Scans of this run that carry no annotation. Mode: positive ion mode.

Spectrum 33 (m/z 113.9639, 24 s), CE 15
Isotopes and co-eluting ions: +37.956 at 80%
54.181 (999), 111.132 (830), 59.127 (781), 76.550 (659), 72.939 (553)

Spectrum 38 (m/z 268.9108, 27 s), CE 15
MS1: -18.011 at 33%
192.871 (999), 99.968 (495), 146.903 (466), 264.742 (437), 219.877 (417), 149.910 (369), 57.965 (359), 168.872 (349), 238.265 (340), 165.068 (330), 156.889 (310), 235.288 (310), 207.761 (301), 205.841 (291), 199.880 (281), 195.837 (271), 182.937 (252), 210.873 (252)

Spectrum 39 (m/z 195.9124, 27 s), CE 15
120.955 (999), 115.055 (835), 136.929 (570), 100.004 (524), 150.091 (491), 138.962 (393), 120.968 (344), 173.793 (328), 150.914 (311), 189.817 (311), 139.948 (293), 157.015 (246)

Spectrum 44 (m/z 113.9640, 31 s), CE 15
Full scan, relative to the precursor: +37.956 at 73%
87.921 (999), 53.992 (754), 79.067 (415), 58.051 (358), 95.067 (358), 105.104 (315)

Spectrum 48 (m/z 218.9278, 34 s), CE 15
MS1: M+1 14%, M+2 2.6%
150.914 (999), 132.906 (975), 143.074 (877), 133.913 (755), 112.955 (658), 174.941 (654), 96.962 (585), 136.934 (463), 117.058 (390), 128.888 (390), 216.930 (390), 151.924 (366)

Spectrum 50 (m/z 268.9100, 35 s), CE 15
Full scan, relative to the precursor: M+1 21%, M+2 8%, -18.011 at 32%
226.926 (999), 126.935 (786), 210.879 (716), 210.885 (578), 258.748 (573), 193.871 (559), 155.862 (506), 192.915 (440), 240.874 (413), 172.861 (400), 232.984 (400), 188.797 (386), 192.875 (386), 254.908 (386), 256.782 (386), 128.917 (373), 220.160 (373), 226.062 (373)

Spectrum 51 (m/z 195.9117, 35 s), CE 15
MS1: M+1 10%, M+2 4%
133.911 (999), 118.545 (962), 116.346 (666), 132.777 (647), 132.902 (647), 140.896 (480), 193.365 (351), 50.404 (331), 154.387 (314), 50.827 (296), 146.557 (278)

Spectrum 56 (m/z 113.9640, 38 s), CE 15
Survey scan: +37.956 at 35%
64.033 (999), 76.893 (839), 107.110 (559), 68.934 (300)

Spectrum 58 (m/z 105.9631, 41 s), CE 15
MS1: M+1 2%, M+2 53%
95.626 (999)

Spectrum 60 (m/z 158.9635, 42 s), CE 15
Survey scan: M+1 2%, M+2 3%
102.095 (999), 102.089 (264)

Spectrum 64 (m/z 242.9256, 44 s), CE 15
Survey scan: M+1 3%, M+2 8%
217.242 (999), 203.050 (711), 134.019 (575), 203.144 (379), 138.077 (363), 118.997 (303), 197.960 (303), 100.018 (288)

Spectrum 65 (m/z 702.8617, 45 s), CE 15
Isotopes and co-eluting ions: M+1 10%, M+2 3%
191.041 (999), 169.984 (706), 207.013 (398), 203.053 (288), 531.981 (216), 427.152 (208), 294.737 (201), 185.960 (198), 242.058 (198), 316.983 (192), 220.070 (165), 466.025 (165), 395.998 (158), 375.068 (155), 233.901 (151), 540.870 (151), 627.529 (151), 80.947 (137)

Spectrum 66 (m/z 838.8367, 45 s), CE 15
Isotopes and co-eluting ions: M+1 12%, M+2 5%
203.049 (999), 469.022 (514), 371.974 (490), 683.744 (455), 316.053 (385), 386.953 (385), 429.831 (385), 455.467 (385), 402.008 (350), 189.952 (339), 285.905 (339), 454.304 (339), 677.622 (327), 718.888 (327), 486.940 (315), 203.056 (309), 181.005 (292), 332.020 (292)

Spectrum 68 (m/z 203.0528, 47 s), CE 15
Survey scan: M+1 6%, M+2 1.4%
168.138 (999), 78.955 (931), 152.016 (880), 95.865 (660), 118.853 (542), 169.077 (525), 93.017 (491), 161.830 (474), 175.044 (406), 114.089 (339), 128.109 (339), 93.898 (322), 84.934 (305), 182.036 (305), 121.066 (288), 200.068 (284), 127.031 (281), 170.119 (271)

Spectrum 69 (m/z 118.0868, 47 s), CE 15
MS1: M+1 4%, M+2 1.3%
118.086 (999), 63.218 (500), 88.477 (366), 63.170 (183), 52.860 (171)

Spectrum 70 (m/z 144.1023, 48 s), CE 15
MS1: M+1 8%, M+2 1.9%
144.102 (999), 132.055 (40), 84.080 (30), 84.084 (27), 102.056 (23), 103.059 (16)

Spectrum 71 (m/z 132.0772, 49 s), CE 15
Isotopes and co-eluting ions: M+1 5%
114.068 (999), 62.794 (893)

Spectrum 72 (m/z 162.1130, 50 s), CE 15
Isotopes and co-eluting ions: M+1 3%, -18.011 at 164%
135.018 (999), 92.049 (833)

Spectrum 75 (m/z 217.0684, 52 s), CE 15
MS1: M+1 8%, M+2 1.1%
206.867 (999), 158.063 (942), 135.928 (913), 135.094 (799), 163.055 (714), 170.033 (599), 115.056 (514), 157.008 (485), 141.008 (480), 85.027 (428), 175.811 (400)

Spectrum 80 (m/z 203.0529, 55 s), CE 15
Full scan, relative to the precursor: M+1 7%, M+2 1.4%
85.028 (999), 94.869 (908), 117.057 (836), 124.962 (690), 59.078 (687), 197.234 (581), 140.108 (545), 103.920 (471), 123.958 (400), 140.883 (400), 121.954 (358), 114.947 (345), 191.936 (345), 143.987 (338), 90.001 (291), 170.910 (291), 81.958 (254), 145.087 (254)

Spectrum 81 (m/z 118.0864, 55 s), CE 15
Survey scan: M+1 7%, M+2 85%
103.054 (999), 77.039 (611), 118.086 (458)

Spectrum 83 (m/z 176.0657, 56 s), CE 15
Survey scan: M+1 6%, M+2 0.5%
96.940 (999), 162.869 (702), 119.051 (513), 121.065 (486), 158.892 (405), 137.025 (378)

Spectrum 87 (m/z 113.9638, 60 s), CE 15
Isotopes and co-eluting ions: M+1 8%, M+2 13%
90.046 (999), 72.081 (513), 91.050 (465), 58.959 (317)

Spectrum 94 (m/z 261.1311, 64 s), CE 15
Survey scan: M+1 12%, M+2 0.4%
261.133 (999), 177.085 (669), 98.975 (533), 112.968 (412), 132.906 (371), 142.954 (360), 97.967 (309), 131.896 (268), 149.907 (268), 180.973 (268), 149.015 (227), 174.860 (227), 130.068 (196), 165.071 (196), 169.879 (196), 146.991 (185), 162.834 (155), 181.944 (155)

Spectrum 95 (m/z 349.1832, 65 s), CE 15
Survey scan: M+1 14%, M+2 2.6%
349.186 (999), 227.880 (127), 228.887 (110), 174.053 (92), 195.992 (92), 196.958 (89), 174.950 (86), 239.062 (86), 217.097 (81), 143.007 (73), 226.860 (73), 290.792 (73), 258.832 (70), 202.922 (67), 183.896 (65), 202.839 (65), 286.839 (65), 98.987 (64)

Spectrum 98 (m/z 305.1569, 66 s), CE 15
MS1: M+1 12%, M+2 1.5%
305.157 (999), 187.883 (27), 240.164 (19), 209.869 (19), 234.780 (19), 166.928 (17), 302.802 (15), 227.003 (15), 258.111 (14), 84.081 (13), 215.181 (13), 70.935 (12), 71.019 (12), 210.876 (12), 275.868 (12), 209.877 (11), 288.166 (11), 96.126 (11)

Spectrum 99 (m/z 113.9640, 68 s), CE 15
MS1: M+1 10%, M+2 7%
90.859 (999), 96.345 (475), 82.698 (350)

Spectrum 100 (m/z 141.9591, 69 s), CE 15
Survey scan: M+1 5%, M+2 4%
115.053 (999), 84.960 (958), 117.071 (449), 58.933 (400), 116.059 (306), 118.067 (306)

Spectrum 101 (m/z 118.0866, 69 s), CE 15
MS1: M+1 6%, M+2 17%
77.040 (999)

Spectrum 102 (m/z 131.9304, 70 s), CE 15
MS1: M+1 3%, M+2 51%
121.088 (999)

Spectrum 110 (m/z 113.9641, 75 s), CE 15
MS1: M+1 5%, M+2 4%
55.919 (999), 63.966 (666), 74.991 (583), 73.081 (463), 96.013 (433), 86.894 (416)

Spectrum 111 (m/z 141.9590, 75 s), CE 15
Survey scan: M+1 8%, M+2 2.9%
84.961 (999), 74.953 (553), 102.955 (446), 118.969 (410), 103.958 (351), 117.060 (285), 83.910 (268)

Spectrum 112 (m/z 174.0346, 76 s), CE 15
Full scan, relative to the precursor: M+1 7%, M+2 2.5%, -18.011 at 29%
134.067 (999), 73.937 (894), 79.055 (866), 96.998 (718), 91.905 (624), 144.080 (624), 130.978 (500), 117.055 (437), 138.964 (437), 158.958 (437)

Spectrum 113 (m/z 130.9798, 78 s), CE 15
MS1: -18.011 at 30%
57.495 (999), 104.005 (644), 72.935 (580)

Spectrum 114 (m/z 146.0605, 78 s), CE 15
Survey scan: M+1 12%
108.091 (999), 114.346 (552), 51.189 (394)

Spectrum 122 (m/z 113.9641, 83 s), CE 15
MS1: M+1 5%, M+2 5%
55.069 (999), 55.977 (827), 77.092 (792), 61.082 (758), 88.886 (577), 63.911 (551), 74.989 (540), 92.953 (517)

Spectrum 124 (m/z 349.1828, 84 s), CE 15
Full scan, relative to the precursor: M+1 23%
349.184 (999), 318.200 (46), 209.877 (42), 103.002 (41), 128.894 (39), 250.838 (36), 222.848 (36), 209.872 (34), 230.893 (32), 232.869 (31), 204.829 (27), 217.835 (27), 292.796 (23), 222.841 (21), 228.889 (21), 251.310 (20), 211.883 (20), 132.908 (20)

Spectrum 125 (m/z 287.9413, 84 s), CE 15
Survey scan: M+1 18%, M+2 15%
132.904 (999), 150.915 (916), 227.883 (479), 209.873 (321), 211.854 (273), 149.909 (264), 229.855 (204), 112.900 (176), 276.086 (158), 260.120 (153), 85.029 (149), 97.980 (134), 156.028 (134), 169.868 (134), 194.939 (125), 130.981 (115), 250.898 (110), 192.873 (110)

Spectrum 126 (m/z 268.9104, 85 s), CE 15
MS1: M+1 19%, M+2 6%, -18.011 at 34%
132.905 (999), 210.883 (930), 150.914 (474), 168.920 (381), 112.971 (235), 228.891 (235), 190.883 (231), 168.927 (218), 149.907 (200), 168.912 (200), 113.977 (192), 138.071 (180), 138.962 (157), 136.064 (141), 187.880 (133), 191.012 (110), 229.891 (105), 133.905 (101)

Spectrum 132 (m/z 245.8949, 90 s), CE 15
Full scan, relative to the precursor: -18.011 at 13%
223.138 (999), 144.917 (745), 96.938 (556), 185.928 (542), 162.208 (440), 208.943 (406), 168.865 (390), 132.906 (372), 88.087 (356), 113.974 (356), 158.038 (338), 133.904 (305), 186.805 (305), 200.935 (305), 130.908 (304), 170.907 (288), 186.063 (288), 111.892 (271)

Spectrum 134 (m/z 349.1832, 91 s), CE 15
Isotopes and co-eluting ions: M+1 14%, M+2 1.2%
349.183 (999), 204.835 (45), 273.916 (25), 211.867 (24), 240.858 (22), 312.191 (20), 70.965 (19), 217.846 (19), 159.863 (18), 229.904 (18), 232.829 (18), 99.058 (18), 229.880 (17), 266.834 (16), 165.195 (15), 265.836 (15), 211.890 (15), 179.166 (14)

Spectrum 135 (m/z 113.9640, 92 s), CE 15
72.939 (999), 94.588 (999)

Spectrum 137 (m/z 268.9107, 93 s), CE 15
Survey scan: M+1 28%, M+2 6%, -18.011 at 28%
132.905 (999), 150.914 (818), 210.879 (585), 149.908 (565), 210.885 (557), 133.911 (438), 113.963 (347), 136.064 (326), 167.918 (326), 113.977 (290), 187.888 (260), 228.895 (245), 191.938 (235), 214.900 (224), 192.874 (196), 130.981 (194), 151.922 (192), 217.880 (189)

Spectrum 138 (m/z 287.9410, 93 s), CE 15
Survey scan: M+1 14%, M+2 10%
209.874 (999), 210.878 (356), 200.895 (227), 187.876 (213), 150.914 (208), 210.868 (203), 171.859 (180), 160.117 (170), 130.978 (161), 140.820 (161), 168.931 (161), 245.895 (151), 142.870 (142), 200.852 (133), 167.917 (128), 132.903 (118), 168.920 (114), 98.980 (109)

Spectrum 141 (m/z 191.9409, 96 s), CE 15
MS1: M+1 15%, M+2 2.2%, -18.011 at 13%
132.906 (999), 150.916 (720), 135.044 (298), 128.900 (172), 72.046 (136), 86.953 (124), 84.962 (118), 151.921 (118), 151.016 (105), 133.903 (99), 189.039 (99), 118.923 (93)

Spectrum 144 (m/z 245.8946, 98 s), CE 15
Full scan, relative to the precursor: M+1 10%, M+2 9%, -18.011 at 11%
130.910 (999), 143.082 (999), 149.905 (828), 190.929 (742), 200.932 (742), 140.997 (628), 182.941 (628), 137.969 (485), 139.865 (428), 142.029 (428), 210.956 (428)

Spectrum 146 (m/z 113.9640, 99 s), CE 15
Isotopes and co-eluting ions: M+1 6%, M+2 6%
81.709 (999), 108.527 (766), 60.542 (700), 52.211 (611), 92.672 (517), 64.284 (450), 66.679 (450), 100.482 (450), 79.495 (444), 58.364 (430), 51.496 (383), 100.148 (383), 58.545 (377), 93.023 (317), 81.592 (300), 96.134 (267)

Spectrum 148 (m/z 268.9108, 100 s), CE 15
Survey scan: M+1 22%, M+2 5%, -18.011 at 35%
210.880 (999), 132.904 (681), 136.064 (422), 191.944 (402), 136.059 (363), 119.034 (307), 72.937 (303), 168.926 (281), 228.892 (254), 149.912 (214), 206.242 (189), 214.004 (184), 209.792 (175), 84.083 (170), 192.875 (159), 133.059 (156), 199.135 (156), 210.891 (155)

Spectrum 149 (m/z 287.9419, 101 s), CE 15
227.885 (999), 132.905 (741), 210.883 (485), 209.873 (426), 150.914 (389), 168.928 (342), 171.934 (242), 152.908 (200), 250.901 (200), 210.871 (195), 173.931 (189), 143.930 (158), 133.903 (147), 169.922 (147), 194.869 (147), 200.862 (137), 167.913 (121), 56.964 (120)

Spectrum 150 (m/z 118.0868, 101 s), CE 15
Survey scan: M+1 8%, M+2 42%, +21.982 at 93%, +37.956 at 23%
118.088 (999), 50.549 (849), 87.461 (809)

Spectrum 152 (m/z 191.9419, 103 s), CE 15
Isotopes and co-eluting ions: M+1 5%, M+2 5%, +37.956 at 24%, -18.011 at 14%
132.904 (999), 150.912 (682), 125.976 (535), 84.962 (415), 138.874 (378), 130.093 (332), 191.944 (304), 116.016 (284), 183.117 (277), 107.051 (269), 189.056 (267), 135.046 (258), 184.857 (258), 130.973 (257), 110.012 (249), 148.168 (247), 107.047 (246), 96.125 (240)

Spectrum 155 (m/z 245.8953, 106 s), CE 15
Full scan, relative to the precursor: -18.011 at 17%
160.913 (999), 146.894 (890), 130.909 (671), 149.908 (575), 131.972 (561), 148.967 (479), 159.895 (465), 191.942 (424), 167.916 (397), 117.060 (356), 185.928 (315), 150.916 (301), 117.954 (254), 227.883 (246), 210.774 (245), 130.976 (233), 156.888 (233), 229.160 (219)

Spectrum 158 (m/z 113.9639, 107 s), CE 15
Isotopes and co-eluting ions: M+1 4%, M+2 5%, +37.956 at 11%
89.031 (999), 95.966 (886), 102.883 (886), 73.874 (590), 104.144 (590)

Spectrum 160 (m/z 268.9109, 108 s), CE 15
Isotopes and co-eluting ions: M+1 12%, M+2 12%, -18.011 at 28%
210.879 (999), 136.062 (582), 198.932 (560), 132.903 (523), 149.907 (426), 210.886 (390), 152.912 (388), 133.905 (373), 193.937 (351), 150.914 (319), 211.877 (291), 212.882 (282), 119.035 (269), 84.959 (231), 176.877 (217), 210.061 (217), 156.893 (187), 212.876 (181)

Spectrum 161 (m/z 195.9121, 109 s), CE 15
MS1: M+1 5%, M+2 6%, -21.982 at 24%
114.984 (999), 124.903 (813), 165.020 (775), 138.951 (567), 156.976 (548), 122.951 (435), 120.955 (397), 72.044 (313), 112.966 (283), 136.898 (283), 162.918 (283), 72.938 (265)

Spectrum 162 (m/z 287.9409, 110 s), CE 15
211.870 (999), 210.881 (712), 191.942 (524), 237.848 (504), 250.905 (483), 113.977 (452), 112.967 (411), 228.881 (411), 183.833 (380), 150.913 (360), 209.870 (322), 149.908 (308), 132.908 (298), 147.939 (288), 168.926 (288), 212.836 (267), 194.079 (236), 230.882 (236)

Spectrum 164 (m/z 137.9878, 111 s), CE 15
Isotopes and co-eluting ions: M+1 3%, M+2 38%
96.961 (999), 120.923 (474), 112.005 (406), 57.962 (339), 100.920 (322), 122.844 (300), 114.001 (288), 102.871 (282), 58.968 (254)

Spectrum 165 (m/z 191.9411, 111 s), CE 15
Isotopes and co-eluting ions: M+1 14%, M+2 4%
135.047 (999), 132.904 (439), 134.891 (289), 124.052 (265), 104.049 (180), 116.933 (144), 97.933 (142), 92.988 (132), 134.906 (132), 134.911 (132), 151.008 (114), 150.914 (90), 151.914 (90), 133.904 (84), 134.896 (72)

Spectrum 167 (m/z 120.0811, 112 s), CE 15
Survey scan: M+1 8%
103.054 (999), 103.051 (297), 91.051 (129), 77.038 (121)

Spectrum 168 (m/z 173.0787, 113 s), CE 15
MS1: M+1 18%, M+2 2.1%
144.080 (999), 120.952 (856), 111.985 (785), 55.935 (690), 116.915 (428), 138.949 (422)

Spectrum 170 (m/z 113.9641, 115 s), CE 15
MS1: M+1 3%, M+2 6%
83.881 (999), 77.074 (247), 80.867 (215), 109.897 (215), 69.033 (211), 59.073 (204), 109.045 (204)

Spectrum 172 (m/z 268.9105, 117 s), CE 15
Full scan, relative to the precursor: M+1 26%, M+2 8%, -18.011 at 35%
132.903 (999), 191.889 (917), 150.914 (903), 151.924 (807), 210.881 (807), 212.881 (606), 149.906 (588), 194.939 (588), 96.960 (561), 156.042 (561), 208.938 (520), 211.884 (506), 185.930 (438), 212.885 (424), 133.912 (383), 138.126 (382), 133.903 (370), 190.891 (329)

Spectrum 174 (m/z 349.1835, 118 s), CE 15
349.180 (999), 204.838 (296), 172.051 (251), 230.804 (175), 149.907 (142), 222.840 (130), 232.169 (124), 253.888 (112), 204.829 (109), 244.835 (106), 332.728 (106), 205.079 (82), 274.278 (79), 229.897 (72), 300.302 (72), 208.957 (69), 211.873 (69), 247.001 (69)

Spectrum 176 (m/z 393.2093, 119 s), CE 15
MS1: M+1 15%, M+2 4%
393.209 (999), 348.666 (5), 90.099 (5)

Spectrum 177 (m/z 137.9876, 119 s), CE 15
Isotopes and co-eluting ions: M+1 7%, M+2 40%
98.963 (999), 98.959 (752), 96.959 (674)

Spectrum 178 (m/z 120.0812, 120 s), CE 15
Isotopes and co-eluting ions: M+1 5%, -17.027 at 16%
103.052 (999), 115.576 (709), 95.931 (644), 79.086 (516)

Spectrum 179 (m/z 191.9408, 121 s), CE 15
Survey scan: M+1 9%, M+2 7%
113.963 (999), 136.047 (507), 123.103 (430), 105.069 (369), 108.972 (353), 122.967 (353), 150.914 (353), 88.938 (338), 159.072 (307), 55.001 (298), 132.902 (292), 149.911 (292), 133.903 (277), 151.913 (257), 152.906 (246), 168.926 (246), 72.940 (230), 107.051 (230)

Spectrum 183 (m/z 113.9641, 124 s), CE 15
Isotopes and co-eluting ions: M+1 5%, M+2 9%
85.059 (999), 113.963 (791), 74.085 (575), 61.053 (539), 111.938 (539)

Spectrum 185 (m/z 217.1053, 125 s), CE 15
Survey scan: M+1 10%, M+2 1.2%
217.107 (999), 130.067 (992), 174.921 (764), 178.141 (685), 132.904 (607), 158.062 (548), 109.050 (509), 174.017 (470), 165.998 (450), 183.089 (411), 118.922 (392), 146.100 (392), 119.973 (385), 115.004 (372), 116.910 (372), 152.956 (372), 197.036 (372), 136.933 (333)

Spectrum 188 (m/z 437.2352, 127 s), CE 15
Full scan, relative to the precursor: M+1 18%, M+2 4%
437.235 (999), 274.842 (9), 310.954 (9), 109.023 (8), 136.867 (8), 276.008 (8), 391.214 (7), 51.015 (7), 345.756 (7), 362.266 (7), 296.928 (7), 332.153 (6), 262.232 (6), 399.973 (6), 221.030 (6), 120.009 (6), 258.165 (6), 353.762 (6)

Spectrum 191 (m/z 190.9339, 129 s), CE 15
107.050 (999), 142.923 (599), 155.956 (390), 133.090 (340), 80.051 (290), 116.967 (258), 165.067 (210), 179.084 (180), 116.971 (101)

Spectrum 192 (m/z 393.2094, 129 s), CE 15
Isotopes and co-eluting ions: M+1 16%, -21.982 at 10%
393.209 (999), 384.670 (28), 296.841 (15), 310.810 (14), 261.126 (14), 199.097 (13), 294.808 (13), 303.742 (13), 189.846 (12), 271.817 (12), 355.833 (12), 156.044 (12), 247.127 (12), 293.156 (10), 159.881 (10), 311.827 (9), 329.194 (9), 389.906 (9)

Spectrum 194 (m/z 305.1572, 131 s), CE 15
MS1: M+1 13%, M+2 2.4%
305.157 (999), 227.884 (30), 209.878 (28), 207.879 (23), 149.908 (15), 209.871 (15), 199.886 (13), 247.903 (12), 224.101 (11), 208.040 (10), 202.091 (10), 261.295 (10), 211.870 (9), 210.876 (8), 221.990 (8), 142.149 (8), 184.899 (8), 189.076 (8)

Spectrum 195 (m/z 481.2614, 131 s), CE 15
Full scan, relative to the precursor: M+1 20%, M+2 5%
481.262 (999), 344.166 (16), 339.880 (14), 427.730 (14), 325.741 (13), 256.087 (12), 453.137 (11), 204.010 (11), 410.412 (9), 398.731 (9), 302.061 (9), 342.892 (9), 283.787 (9), 419.392 (8), 198.012 (8), 273.749 (8), 440.196 (8), 341.396 (7)

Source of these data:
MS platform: Waters SYNAPT G2-S
